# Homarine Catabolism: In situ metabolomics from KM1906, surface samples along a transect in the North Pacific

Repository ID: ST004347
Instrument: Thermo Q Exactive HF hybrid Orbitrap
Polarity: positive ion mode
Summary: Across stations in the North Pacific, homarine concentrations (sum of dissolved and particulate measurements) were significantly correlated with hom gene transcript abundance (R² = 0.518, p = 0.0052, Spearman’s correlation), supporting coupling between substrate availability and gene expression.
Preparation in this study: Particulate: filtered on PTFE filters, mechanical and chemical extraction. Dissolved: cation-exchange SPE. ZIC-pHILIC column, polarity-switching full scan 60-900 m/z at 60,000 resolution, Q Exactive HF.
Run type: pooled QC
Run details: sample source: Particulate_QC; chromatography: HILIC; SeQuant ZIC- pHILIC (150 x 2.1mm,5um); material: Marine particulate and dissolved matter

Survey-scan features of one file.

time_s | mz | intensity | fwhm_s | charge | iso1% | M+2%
482 | 341.831 | 5.0e4 | 16 | - | - | -
482 | 85.077 | 4.9e4 | 33 | - | - | -
482 | 182.024 | 4.3e4 | 43 | - | - | -
482 | 101.071 | 4.3e4 | 32 | - | - | -
482 | 84.056 | 4.2e4 | 19 | - | - | -
482 | 388.212 | 3.2e4 | 32 | - | - | -
482 | 144.077 | 3.1e4 | 7 | - | - | -
483 | 142.080 | 9.6e4 | 9 | - | - | -
483 | 506.794 | 7.5e4 | 22 | - | - | -
483 | 167.047 | 3.9e4 | 13 | - | - | -
483 | 297.886 | 3.5e4 | 32 | - | - | -
484 | 139.052 | 8.4e4 | 11 | - | - | -
484 | 69.045 | 7.2e4 | 31 | - | - | -
484 | 244.118 | 4.6e4 | 33 | - | - | -
484 | 122.097 | 4.1e4 | 45 | - | - | -
484 | 140.126 | 3.5e4 | 24 | - | - | -
485 | 200.934 | 1.1e5 | 49 | - | - | -
485 | 202.932 | 1.1e5 | 47 | - | - | -
485 | 188.038 | 9.7e4 | 14 | - | - | -
485 | 98.097 | 8.7e4 | 57 | - | - | -
485 | 310.890 | 7.7e4 | 31 | - | - | -
485 | 508.792 | 7.0e4 | 34 | - | - | -
485 | 136.062 | 6.2e4 | 57 | - | - | -
485 | 168.044 | 3.9e4 | 40 | - | - | -
485 | 436.343 | 3.8e4 | 23 | - | - | -
486 | 115.123 | 2.3e5 | 93 | - | - | -
486 | 241.960 | 1.2e5 | 56 | - | - | -
486 | 281.909 | 9.7e4 | 44 | - | - | -
486 | 225.079 | 9.2e4 | 20 | - | - | -
486 | 208.100 | 7.3e4 | 16 | - | - | -
486 | 182.165 | 6.5e4 | 64 | - | - | -
486 | 298.806 | 4.7e4 | 44 | - | - | -
486 | 258.858 | 3.8e4 | 36 | - | - | -
486 | 159.077 | 3.5e4 | 17 | - | - | -
486 | 166.046 | 2.1e5 | 120 | - | - | -
486 | 242.880 | 8.9e4 | 43 | - | - | -
486 | 95.050 | 8.3e4 | 13 | - | - | -
486 | 174.124 | 4.7e4 | 12 | - | - | -
486 | 248.991 | 3.6e4 | 36 | - | - | -
486 | 164.136 | 3.5e4 | 33 | - | - | -
486 | 170.092 | 3.1e4 | 18 | - | - | -
487 | 98.072 | 2.2e5 | 4 | - | - | -
487 | 186.113 | 1.6e5 | 18 | - | - | -
487 | 205.090 | 1.2e5 | 14 | - | - | -
487 | 129.102 | 8.3e4 | 36 | - | - | -
487 | 203.139 | 7.8e4 | 17 | - | - | -
487 | 395.759 | 7.2e4 | 29 | - | - | -
487 | 300.804 | 5.5e4 | 22 | - | - | -
487 | 217.089 | 5.2e4 | 24 | - | - | -
487 | 110.072 | 4.7e4 | 28 | - | - | -
487 | 104.107 | 4.0e4 | 18 | - | - | -
487 | 135.102 | 3.7e4 | 39 | - | - | -
487 | 182.118 | 3.4e4 | 11 | - | - | -
487 | 178.123 | 3.3e4 | 24 | - | - | -
488 | 181.122 | 3.1e4 | 13 | - | - | -
489 | 226.984 | 1.1e5 | 48 | - | - | -
489 | 299.884 | 5.9e4 | 38 | - | - | -
489 | 118.123 | 4.6e4 | 68 | - | - | -
489 | 234.185 | 4.4e4 | 47 | - | - | -
490 | 301.882 | 3.9e4 | 29 | - | - | -
491 | 204.965 | 1.3e5 | 40 | - | - | -
491 | 155.010 | 4.9e4 | 23 | - | - | -
492 | 202.967 | 1.1e5 | 43 | - | - | -
492 | 202.144 | 3.8e4 | 42 | - | - | -
493 | 98.985 | 5.9e4 | 24 | - | - | -
493 | 151.096 | 3.8e4 | 15 | - | - | -
493 | 145.927 | 3.5e4 | 7 | - | - | -
494 | 349.150 | 1.3e5 | 16 | - | - | -
494 | 140.038 | 7.7e4 | 50 | - | - | -
494 | 167.154 | 7.6e4 | 94 | - | - | -
494 | 301.140 | 6.0e4 | 16 | - | - | -
494 | 127.087 | 3.3e4 | 17 | - | - | -
494 | 332.186 | 3.1e4 | 7 | - | - | -
495 | 124.898 | 4.9e4 | 50 | - | - | -
495 | 144.066 | 3.6e4 | 39 | - | - | -
495 | 89.060 | 3.6e4 | 39 | - | - | -
495 | 227.183 | 3.4e4 | 44 | - | - | -
495 | 227.212 | 3.1e4 | 18 | - | - | -
495 | 209.154 | 3.1e4 | 20 | - | - | -
496 | 182.067 | 2.0e5 | 16 | - | - | -
496 | 186.096 | 4.3e4 | 16 | - | - | -
496 | 192.123 | 3.3e4 | 16 | - | - | -
497 | 199.038 | 6.9e4 | 35 | - | - | -
497 | 222.097 | 6.3e4 | 38 | - | - | -
497 | 111.056 | 5.3e4 | 38 | - | - | -
497 | 266.075 | 5.2e4 | 17 | - | - | -
497 | 228.232 | 4.5e4 | 47 | - | - | -
497 | 102.022 | 4.0e4 | 47 | - | - | -
497 | 180.088 | 3.5e4 | 13 | - | - | -
497 | 204.087 | 1.0e5 | 50 | - | - | -
497 | 186.076 | 4.8e4 | 27 | - | - | -
497 | 177.058 | 4.3e4 | 13 | - | - | -
498 | 100.025 | 2.5e5 | 87 | - | - | -
498 | 243.958 | 1.2e5 | 55 | - | - | -
498 | 318.112 | 9.1e4 | 40 | - | - | -
498 | 197.040 | 7.1e4 | 40 | - | - | -
498 | 157.029 | 5.2e4 | 30 | - | - | -
498 | 219.048 | 3.7e4 | 8 | - | - | -
499 | 121.032 | 1.5e5 | 3 | - | - | -
499 | 127.073 | 1.1e5 | 9 | - | - | -
499 | 84.012 | 7.6e4 | 55 | - | - | -
499 | 160.023 | 3.2e4 | 8 | - | - | -
499 | 161.905 | 3.0e4 | 36 | - | - | -
499 | 187.127 | 3.0e4 | 7 | - | - | -
500 | 142.052 | 9.8e4 | 49 | - | - | -
500 | 197.009 | 4.4e4 | 28 | - | - | -
500 | 366.373 | 4.0e4 | 15 | - | - | -
500 | 198.149 | 4.0e4 | 31 | - | - | -
500 | 289.249 | 3.4e4 | 12 | - | - | -
501 | 198.113 | 6.2e4 | 27 | - | - | -
501 | 198.087 | 4.4e4 | 35 | - | - | -
501 | 340.268 | 3.6e4 | 16 | - | - | -
501 | 229.199 | 3.5e4 | 37 | - | - | -
502 | 105.074 | 1.4e5 | 53 | - | - | -
502 | 181.031 | 1.1e5 | 35 | - | - | -
502 | 177.095 | 7.9e4 | 13 | - | - | -
502 | 181.127 | 5.9e4 | 28 | - | - | -
502 | 132.077 | 5.8e4 | 14 | - | - | -
502 | 225.021 | 5.7e4 | 10 | - | - | -
502 | 395.142 | 5.6e4 | 10 | - | - | -
502 | 100.040 | 4.4e4 | 24 | - | - | -
502 | 84.081 | 3.6e4 | 8 | - | - | -
502 | 227.175 | 3.1e4 | 37 | - | - | -
502 | 408.175 | 3.1e4 | 14 | - | - | -
503 | 94.546 | 1.8e5 | 38 | - | - | -
503 | 336.326 | 7.9e4 | 96 | - | - | -
503 | 101.026 | 4.2e4 | 40 | - | - | -
503 | 125.045 | 4.2e4 | 43 | - | - | -
503 | 183.029 | 3.8e4 | 25 | - | - | -
503 | 266.088 | 3.6e4 | 15 | - | - | -
503 | 155.982 | 3.6e4 | 22 | - | - | -
504 | 91.030 | 1.0e5 | 81 | - | - | -
504 | 230.140 | 7.4e4 | 88 | - | - | -
504 | 128.071 | 5.8e4 | 7 | - | - | -
504 | 343.154 | 5.4e4 | 56 | - | - | -
505 | 164.116 | 1.4e5 | 15 | - | - | -
505 | 165.071 | 1.1e5 | 28 | - | - | -
505 | 163.110 | 1.0e5 | 14 | - | - | -
505 | 142.080 | 6.3e4 | 5 | - | - | -
505 | 190.013 | 4.5e4 | 14 | - | - | -
505 | 73.085 | 3.5e4 | 17 | - | - | -
505 | 369.135 | 3.1e4 | 16 | - | - | -
506 | 255.120 | 5.8e4 | 11 | - | - | -
506 | 213.109 | 5.2e4 | 8 | - | - | -
506 | 107.090 | 3.7e4 | 16 | - | - | -
507 | 156.051 | 1.6e5 | 16 | - | - | -
507 | 102.092 | 1.5e5 | 59 | - | - | -
507 | 176.139 | 1.3e5 | 17 | - | - | -
507 | 256.079 | 6.8e4 | 13 | - | - | -
507 | 196.108 | 6.3e4 | 7 | - | - | -
507 | 116.002 | 4.8e4 | 24 | - | - | -
507 | 368.067 | 4.8e4 | 18 | - | - | -
507 | 384.403 | 4.3e4 | 9 | - | - | -
507 | 208.170 | 4.2e4 | 24 | - | - | -
507 | 73.065 | 3.3e4 | 46 | - | - | -
508 | 174.113 | 2.3e5 | 25 | - | - | -
508 | 200.112 | 2.2e5 | 16 | - | - | -
508 | 325.088 | 1.7e5 | 11 | - | - | -
508 | 138.028 | 1.4e5 | 15 | - | - | -
508 | 95.050 | 8.2e4 | 17 | - | - | -
508 | 294.979 | 7.0e4 | 8 | - | - | -
508 | 225.146 | 6.7e4 | 13 | - | - | -
508 | 83.015 | 6.1e4 | 42 | - | - | -
508 | 115.095 | 5.9e4 | 86 | - | - | -
508 | 156.102 | 5.9e4 | 11 | - | - | -
508 | 360.181 | 5.3e4 | 53 | - | - | -
508 | 331.083 | 4.9e4 | 9 | - | - | -
508 | 156.038 | 4.8e4 | 18 | - | - | -
508 | 112.095 | 4.5e4 | 10 | - | - | -
508 | 117.114 | 4.4e4 | 29 | - | - | -
508 | 259.076 | 4.3e4 | 9 | - | - | -
508 | 258.117 | 3.1e4 | 7 | - | - | -
508 | 328.086 | 1.8e5 | 9 | - | - | -
508 | 91.055 | 1.2e5 | 105 | - | - | -
508 | 303.106 | 1.0e5 | 9 | - | - | -
508 | 149.060 | 8.3e4 | 54 | - | - | -
508 | 185.076 | 6.8e4 | 12 | - | - | -
508 | 143.154 | 6.5e4 | 62 | - | - | -
508 | 210.197 | 6.0e4 | 32 | - | - | -
508 | 140.021 | 5.8e4 | 30 | - | - | -
508 | 89.071 | 5.6e4 | 80 | - | - | -
508 | 368.098 | 5.1e4 | 37 | - | - | -
508 | 241.030 | 5.1e4 | 9 | - | - | -
508 | 328.161 | 4.1e4 | 11 | - | - | -
508 | 85.077 | 3.7e4 | 6 | - | - | -
508 | 419.316 | 3.4e4 | 8 | - | - | -
508 | 140.126 | 3.1e4 | 14 | - | - | -
509 | 110.035 | 1.2e5 | 15 | - | - | -
509 | 182.078 | 1.2e5 | 12 | - | - | -
509 | 127.073 | 1.2e5 | 46 | - | - | -
509 | 167.068 | 1.1e5 | 22 | - | - | -
509 | 153.041 | 9.5e4 | 27 | - | - | -
509 | 142.080 | 7.7e4 | 17 | - | - | -
509 | 296.977 | 7.0e4 | 4 | - | - | -
509 | 84.064 | 6.3e4 | 63 | - | - | -
509 | 113.033 | 5.2e4 | 14 | - | - | -
509 | 146.092 | 5.1e4 | 14 | - | - | -
509 | 184.108 | 4.6e4 | 24 | - | - | -
509 | 388.212 | 4.6e4 | 13 | - | - | -
509 | 163.112 | 3.6e4 | 9 | - | - | -
